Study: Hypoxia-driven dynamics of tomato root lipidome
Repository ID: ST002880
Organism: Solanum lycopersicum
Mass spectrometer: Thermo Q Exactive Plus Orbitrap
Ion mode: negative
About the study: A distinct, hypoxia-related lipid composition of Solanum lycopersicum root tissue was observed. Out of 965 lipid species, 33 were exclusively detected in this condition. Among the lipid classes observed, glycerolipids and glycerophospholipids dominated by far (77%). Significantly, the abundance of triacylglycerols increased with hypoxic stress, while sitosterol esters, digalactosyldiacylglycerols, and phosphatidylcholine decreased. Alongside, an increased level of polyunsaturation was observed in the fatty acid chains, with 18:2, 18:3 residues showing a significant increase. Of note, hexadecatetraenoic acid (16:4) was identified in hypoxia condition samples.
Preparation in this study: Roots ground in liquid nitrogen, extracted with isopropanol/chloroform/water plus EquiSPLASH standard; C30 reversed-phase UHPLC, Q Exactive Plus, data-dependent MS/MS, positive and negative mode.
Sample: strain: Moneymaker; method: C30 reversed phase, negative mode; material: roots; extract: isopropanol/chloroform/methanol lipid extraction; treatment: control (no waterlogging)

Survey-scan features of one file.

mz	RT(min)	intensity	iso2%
160.8409	1.20	2.7e5	-
155.8645	1.20	2.4e5	-
305.9697	1.20	2.3e5	-
215.0840	1.20	2.3e5	-
259.8162	1.20	2.3e5	-
239.0670	1.20	1.9e5	-
135.8936	1.20	1.9e5	-
169.8625	1.20	1.8e5	-
291.1371	1.20	1.6e5	-
169.8332	1.20	1.3e5	-
278.0254	1.20	1.2e5	-
132.8990	1.20	1.1e5	-
293.1009	1.20	1.0e5	-
190.8587	1.20	9.9e4	-
456.1460	1.20	9.3e4	-
171.8305	1.20	8.7e4	-
135.9012	1.20	8.0e4	-
563.3186	1.20	6.6e4	-
508.1799	1.23	5.7e5	-
136.8904	1.23	5.5e5	-
179.8914	1.23	4.8e5	-
440.1926	1.23	4.6e5	-
209.8332	1.23	3.4e5	-
167.8330	1.23	2.3e5	-
394.1871	1.23	2.1e5	-
314.7661	1.23	2.1e5	-
168.8353	1.23	2.1e5	-
369.1531	1.23	2.1e5	-
430.1639	1.23	2.0e5	-
312.7690	1.23	1.8e5	-
181.8885	1.23	1.6e5	-
293.1401	1.23	1.6e5	-
172.8292	1.23	1.5e5	-
237.1494	1.23	1.4e5	-
293.8699	1.23	1.3e5	-
171.8596	1.23	1.2e5	-
304.7374	1.23	1.1e5	-
112.9883	1.23	1.1e5	-
554.1700	1.23	8.7e4	-
196.8537	1.23	7.9e4	-
